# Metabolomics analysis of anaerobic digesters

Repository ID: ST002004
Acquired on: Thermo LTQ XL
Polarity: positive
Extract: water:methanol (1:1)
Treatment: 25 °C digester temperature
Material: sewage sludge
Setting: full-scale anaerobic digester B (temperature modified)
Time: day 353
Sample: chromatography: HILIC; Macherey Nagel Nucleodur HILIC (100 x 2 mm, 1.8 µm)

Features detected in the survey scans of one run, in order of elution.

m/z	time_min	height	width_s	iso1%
274.266	2.88	8.4e3	21	-
290.269	2.89	4.1e4	74	-
175.001	2.91	3.8e4	32	-
83.060	2.91	3.0e4	21	-
157.994	2.91	2.1e4	26	-
60.044	2.92	2.7e5	5	-
88.075	2.92	1.7e5	44	-
138.042	2.92	2.7e4	47	-
300.289	2.92	2.4e4	108	18
459.350	2.94	8.5e3	6	-
274.268	2.97	2.1e4	11	-
60.044	2.98	3.2e5	7	-
59.060	2.98	2.5e5	18	2
118.086	3.00	1.3e4	16	-
140.081	3.09	1.6e4	18	-
96.922	3.09	9.4e3	6	-
64.015	3.11	2.8e5	12	-
88.075	3.11	1.5e5	6	-
217.155	3.11	1.6e4	21	-
356.041	3.11	9.1e3	41	-
159.043	3.12	3.6e4	53	-
345.231	3.12	1.4e4	42	-
268.099	3.12	9.1e3	6	-
399.260	3.15	1.5e4	35	-
96.921	3.15	1.4e4	12	-
111.066	3.17	2.9e4	59	-
165.113	3.17	9.7e3	17	-
253.093	3.18	7.7e4	36	11
291.049	3.18	3.0e4	38	-
286.121	3.18	1.2e4	15	-
59.060	3.20	2.4e5	5	2
377.146	3.20	4.1e4	39	-
83.060	3.20	2.9e4	118	-
164.110	3.21	1.3e5	30	-
124.087	3.21	1.0e4	14	-
311.146	3.21	9.6e3	17	-
137.058	3.21	8.6e3	15	-
274.279	3.23	1.5e4	14	-
239.149	3.23	9.5e3	18	-
88.075	3.25	1.9e5	9	-
114.091	3.25	1.2e4	25	-
64.015	3.26	2.7e5	13	-
287.117	3.26	5.7e4	25	-
74.096	3.26	3.9e4	25	-
112.896	3.26	8.5e3	17	-
60.044	3.28	2.6e5	5	-
60.044	3.34	3.4e5	6	-
99.055	3.35	1.1e4	53	-
88.075	3.37	1.8e5	7	3
365.157	3.38	1.3e4	13	-
286.120	3.38	1.1e4	28	-
60.044	3.40	3.0e5	6	-
372.347	3.40	1.2e4	6	-
344.228	3.41	9.3e4	51	-
327.201	3.41	1.5e4	19	-
359.069	3.43	1.2e4	12	-
137.043	3.45	4.4e4	6	-
274.280	3.45	2.4e4	10	-
286.108	3.45	1.3e4	11	-
152.959	3.45	9.2e3	25	-
269.093	3.45	8.6e3	9	-
59.060	3.46	2.6e5	15	-
96.921	3.46	1.6e4	4	-
60.044	3.48	3.1e5	5	-
88.075	3.48	2.0e5	9	-
126.066	3.49	4.9e4	12	-
225.054	3.51	4.6e4	112	-
203.139	3.51	1.1e4	51	-
163.017	3.52	1.1e4	11	-
60.044	3.54	3.5e5	13	-
165.113	3.54	9.8e3	5	-
59.060	3.57	2.5e5	5	-
74.096	3.57	3.9e4	94	-
124.086	3.57	1.1e4	78	-
142.016	3.58	3.4e4	64	-
88.075	3.63	2.0e5	5	3
59.060	3.65	2.6e5	6	-
274.267	3.65	1.1e4	11	-
142.016	3.69	3.4e4	8	-
187.144	3.69	1.1e4	21	-
126.066	3.72	9.9e4	16	-
268.097	3.72	1.4e4	14	-
64.016	3.74	2.2e5	7	-
309.042	3.74	8.4e3	24	-
60.044	3.75	3.4e5	10	-
59.060	3.75	2.7e5	7	-
164.037	3.75	9.6e3	19	-
64.015	3.77	3.4e5	6	-
263.010	3.77	1.1e4	34	-
210.079	3.77	8.4e3	31	-
291.070	3.78	1.1e4	35	-
59.060	3.80	2.9e5	4	-
389.257	3.80	1.4e4	23	-
284.099	3.80	1.3e4	30	-
137.051	3.80	9.1e3	26	-
141.065	3.80	8.7e3	17	-
307.044	3.81	8.9e4	64	-
177.032	3.81	2.5e4	39	-
274.266	3.81	1.2e4	10	-
179.972	3.81	1.1e4	18	-
164.110	3.83	1.5e5	25	7
274.279	3.84	1.7e4	26	-
328.321	3.84	1.6e4	21	-
374.034	3.84	1.1e4	40	-
270.085	3.84	9.2e3	9	-
269.092	3.84	8.7e3	6	-
60.044	3.86	3.5e5	4	-
554.193	3.86	1.4e4	28	-
64.015	3.88	3.3e5	5	2
242.113	3.88	7.3e4	41	15
242.080	3.88	2.7e4	80	-
137.043	3.88	2.5e4	17	-
288.118	3.88	8.8e3	13	-
424.363	3.88	8.5e3	77	-
60.044	3.89	3.4e5	5	-
137.048	3.89	1.8e4	17	-
126.066	3.91	1.1e5	23	-
137.050	3.91	8.5e3	13	-
244.191	3.92	4.9e4	17	-
226.180	3.94	1.7e4	11	-
81.044	3.94	8.8e3	27	-
537.168	3.95	8.7e3	47	-
105.042	3.97	1.4e4	7	-
259.246	3.97	9.3e3	66	-
272.258	4.00	1.8e4	129	25
274.267	4.00	1.4e4	23	-
286.107	4.00	1.0e4	22	-
64.015	4.01	3.2e5	8	-
114.091	4.01	1.2e4	7	-
112.896	4.01	9.1e3	36	-
242.284	4.01	8.6e3	15	-
713.069	4.03	1.1e4	24	-
130.159	4.03	8.7e3	8	-
143.081	4.04	1.0e4	19	-
182.948	4.06	1.5e4	28	-
60.044	4.07	3.8e5	12	-
388.254	4.07	6.2e4	62	-
409.183	4.09	9.7e3	27	-
88.075	4.11	2.3e5	15	-
441.343	4.12	1.1e4	25	-
363.253	4.14	1.0e4	10	-
266.088	4.15	1.1e4	27	-
308.047	4.15	9.6e3	51	-
230.175	4.17	1.1e4	8	-
295.226	4.17	9.8e3	8	-
64.015	4.18	4.0e5	15	-
88.075	4.18	2.2e5	14	-
258.243	4.18	4.6e4	118	-
165.113	4.18	1.1e4	6	-
168.933	4.18	8.5e3	9	-
274.267	4.21	1.4e4	18	-
300.253	4.21	1.1e4	10	-
286.121	4.23	8.6e3	16	-
60.044	4.26	3.5e5	6	-
372.036	4.26	2.0e4	61	-
59.060	4.27	3.1e5	21	-
144.982	4.29	1.5e5	99	-
69.044	4.29	8.6e4	95	-
129.065	4.29	1.0e4	24	-
96.922	4.29	8.5e3	6	-
59.060	4.31	3.2e5	4	-
287.117	4.31	6.6e4	53	-
181.028	4.31	1.6e4	19	-
268.097	4.31	1.5e4	4	-
166.974	4.31	1.1e4	18	-
286.106	4.31	1.0e4	14	-
279.159	4.32	8.9e3	23	-
60.044	4.35	3.7e5	6	-
88.075	4.35	2.5e5	6	-
302.305	4.35	2.4e4	45	-
380.191	4.37	1.5e4	19	-
263.010	4.37	1.2e4	53	-
363.165	4.38	1.1e4	15	-
394.353	4.40	1.0e4	25	-
81.044	4.40	9.1e3	35	-
146.980	4.41	6.1e4	27	-
166.072	4.43	1.5e4	39	-
300.053	4.46	1.1e4	30	-
308.170	4.46	9.5e3	14	-
131.081	4.46	8.4e3	90	-
274.266	4.49	1.6e4	21	28
276.281	4.51	1.9e4	28	-
286.106	4.51	1.2e4	17	-
192.159	4.51	9.5e3	36	-
112.050	4.52	6.4e4	7	-
274.279	4.52	3.5e4	4	-
118.086	4.52	1.9e4	12	-
129.065	4.52	1.3e4	24	-
164.056	4.52	8.9e3	33	-
200.902	4.54	2.0e4	7	-
274.281	4.55	1.4e4	13	-
268.097	4.55	1.3e4	9	-
142.016	4.57	6.1e4	81	-
452.394	4.60	8.6e3	44	-
59.060	4.61	3.1e5	18	-
112.050	4.61	1.9e5	6	-
199.038	4.61	9.1e3	26	-
88.075	4.63	2.4e5	11	-
159.043	4.63	8.5e4	76	-
105.042	4.63	9.2e3	13	-
144.982	4.64	2.4e5	20	-
112.050	4.66	2.6e5	3	-
101.071	4.66	7.8e4	25	-
162.946	4.66	1.5e4	24	-
516.246	4.66	9.5e3	22	-
319.227	4.67	2.6e4	34	29
301.216	4.67	1.5e4	20	-
179.972	4.69	1.9e4	15	-
64.015	4.70	3.9e5	4	-
287.117	4.70	7.8e4	58	-
515.243	4.70	2.5e4	18	-
259.107	4.70	1.1e4	49	-
60.044	4.72	3.6e5	7	-
242.080	4.72	2.5e4	28	-
164.110	4.75	2.3e5	44	5
286.107	4.75	8.8e3	7	-
60.044	4.78	3.1e5	4	-
288.117	4.78	9.0e3	19	-
144.982	4.80	2.5e5	7	-
64.015	4.84	4.0e5	10	-
59.060	4.84	3.1e5	17	-
274.268	4.84	4.9e4	6	-
81.987	4.84	4.2e4	6	-
414.321	4.84	2.9e4	164	-
274.284	4.84	1.3e4	16	-
433.284	4.84	8.6e3	26	-
269.080	4.86	3.0e4	50	-
114.091	4.86	1.6e4	9	-
512.415	4.87	8.6e3	23	-
146.980	4.89	1.0e5	64	-
274.267	4.89	3.6e4	28	26
112.046	4.89	1.5e4	36	-
286.107	4.90	1.3e4	13	-
286.120	4.90	1.3e4	36	-
144.982	4.92	3.1e5	14	-
274.279	4.92	4.7e4	11	-
274.288	4.93	1.1e4	20	-
60.044	4.96	3.7e5	23	2
432.280	4.96	4.8e4	57	-
386.238	4.96	2.2e4	47	-
161.092	4.96	1.4e4	17	-
268.098	4.96	1.3e4	8	-
79.991	4.96	9.3e3	6	-
122.096	4.96	8.7e3	11	-
137.045	5.00	1.6e5	13	-
152.056	5.01	4.2e5	9	-
276.281	5.01	2.7e4	16	-
503.376	5.01	9.4e3	32	-
175.107	5.03	1.4e4	19	-
274.259	5.03	1.1e4	14	-
370.295	5.04	2.6e4	84	-
96.922	5.04	1.6e4	6	-
80.948	5.04	1.2e4	37	-
453.209	5.04	1.0e4	27	-
294.154	5.06	1.7e4	21	-
105.042	5.07	1.6e4	19	-
164.110	5.09	3.0e5	19	-
404.249	5.09	1.5e4	34	-
459.351	5.09	8.8e3	105	-
59.060	5.10	3.6e5	10	-
182.949	5.10	1.7e4	26	-
166.974	5.10	1.7e4	8	-
326.067	5.10	1.2e4	18	-
198.923	5.10	1.2e4	16	-
103.955	5.10	1.1e4	16	-
275.271	5.10	1.0e4	12	-
74.096	5.12	3.1e4	21	-
315.084	5.13	1.2e4	12	-
251.070	5.13	1.0e4	6	-
207.159	5.13	1.0e4	40	-
114.091	5.13	9.8e3	7	-
228.092	5.15	1.1e4	15	-
59.060	5.16	3.7e5	5	-
164.110	5.16	3.2e5	4	-
286.108	5.16	1.3e4	13	-
492.301	5.16	1.1e4	13	-
112.896	5.16	1.0e4	11	-
95.019	5.16	8.7e3	21	-
286.121	5.18	1.1e4	30	-
60.044	5.19	3.2e5	26	-
88.075	5.19	1.8e5	33	-
274.281	5.19	4.1e4	31	-
277.128	5.19	1.4e4	5	-
274.289	5.19	1.1e4	19	-
275.271	5.19	8.4e3	7	-
152.959	5.21	2.2e4	8	-
168.933	5.21	1.0e4	17	-
113.054	5.22	8.1e4	14	-
112.047	5.22	1.5e4	15	-
235.913	5.22	1.3e4	38	-
274.262	5.22	1.0e4	14	-
164.110	5.24	3.6e5	5	4
112.049	5.24	5.7e4	11	-
430.264	5.24	1.5e4	18	-
229.095	5.24	1.4e4	6	-
380.150	5.24	8.4e3	11	-
112.895	5.25	1.6e4	27	-
113.047	5.25	1.4e4	14	-
112.046	5.25	1.4e4	13	-
177.032	5.27	2.5e4	78	-
228.103	5.27	1.5e4	20	-
268.097	5.27	1.4e4	15	-
96.921	5.27	1.1e4	19	-
255.005	5.27	9.9e3	26	-
229.101	5.28	1.0e5	39	7
81.988	5.28	5.1e4	54	-
274.268	5.28	3.3e4	11	28
83.060	5.28	2.4e4	36	-
123.092	5.28	1.6e4	5	-
390.037	5.28	9.9e3	24	-
437.163	5.28	9.8e3	39	-
340.144	5.30	1.2e4	15	-
233.915	5.31	1.5e4	13	-
164.110	5.34	4.3e5	7	-
415.325	5.34	9.4e3	15	-
339.141	5.36	8.2e4	26	-
269.101	5.36	9.6e3	15	-
111.066	5.37	3.1e4	41	-
371.052	5.37	2.2e4	33	-
113.047	5.37	2.0e4	13	-
114.066	5.37	1.4e4	22	-
65.019	5.37	9.3e3	17	-
288.110	5.39	4.6e4	207	-
485.356	5.39	1.1e4	10	-
325.072	5.39	1.0e4	14	-
364.306	5.39	8.8e3	21	-
69.044	5.42	1.1e5	54	-
205.118	5.42	1.1e4	10	-
286.121	5.43	1.3e4	26	-
513.203	5.45	6.1e4	32	20
74.096	5.45	4.2e4	15	-
459.351	5.45	9.5e3	14	-
268.052	5.45	8.7e3	23	-
287.117	5.46	7.1e4	28	-
553.210	5.46	2.5e4	32	-
318.300	5.48	1.2e5	32	-
229.095	5.48	1.1e4	12	-
266.054	5.49	8.3e4	38	-
379.147	5.49	4.8e4	36	-
331.046	5.49	1.4e4	41	-
398.342	5.49	8.8e3	5	-
453.331	5.51	1.5e4	6	-
448.275	5.52	1.4e4	31	-
105.042	5.54	1.6e4	9	-
113.047	5.54	1.6e4	12	-
152.053	5.55	1.5e4	5	-
267.057	5.55	1.2e4	35	-
495.194	5.57	8.2e4	30	-
268.110	5.57	8.4e3	15	-
286.108	5.58	1.3e4	6	-
112.016	5.58	1.1e4	34	-
286.121	5.58	9.9e3	20	-
415.325	5.58	8.8e3	13	-
112.055	5.60	9.8e3	23	-
317.030	5.60	8.4e3	32	-
60.044	5.61	3.4e5	9	-
269.107	5.61	6.4e4	34	-
140.001	5.61	2.5e4	37	-
496.197	5.61	1.9e4	20	-
104.992	5.61	1.9e4	13	-
228.093	5.61	1.4e4	10	-
286.106	5.61	1.2e4	12	-
469.203	5.61	1.0e4	32	-
81.044	5.61	9.8e3	11	-
242.113	5.61	8.5e3	43	-
120.966	5.61	8.5e3	8	-
456.191	5.63	9.8e4	26	12
228.103	5.63	1.1e4	12	-
101.071	5.64	1.3e5	29	-
250.080	5.64	1.7e4	37	-
394.353	5.64	8.4e3	33	-
319.304	5.66	2.4e4	30	-
112.895	5.66	2.2e4	16	-
83.060	5.66	1.9e4	27	-
165.109	5.66	1.8e4	35	-
341.157	5.66	1.1e4	13	-
380.151	5.66	9.2e3	19	-
174.038	5.66	9.0e3	7	-
135.024	5.66	8.5e3	15	-
153.053	5.67	2.2e4	32	-
113.071	5.69	9.9e3	10	-
535.200	5.70	2.0e4	30	-
60.044	5.72	3.0e5	3	-
246.243	5.72	1.6e4	30	-
269.101	5.72	1.4e4	24	-
166.975	5.72	1.3e4	11	-
95.024	5.72	8.9e3	23	-
362.326	5.72	8.8e3	5	-
435.327	5.72	8.7e3	19	-
190.012	5.73	4.0e4	17	-
245.096	5.73	2.3e4	29	-
96.921	5.73	1.9e4	30	-
308.058	5.73	1.2e4	23	-
477.310	5.73	1.1e4	22	-
491.299	5.75	3.4e5	14	22
453.330	5.75	2.7e4	9	29
254.175	5.75	2.3e4	24	-
498.401	5.75	1.4e4	19	-
286.106	5.75	1.1e4	15	-
373.051	5.75	1.1e4	15	-
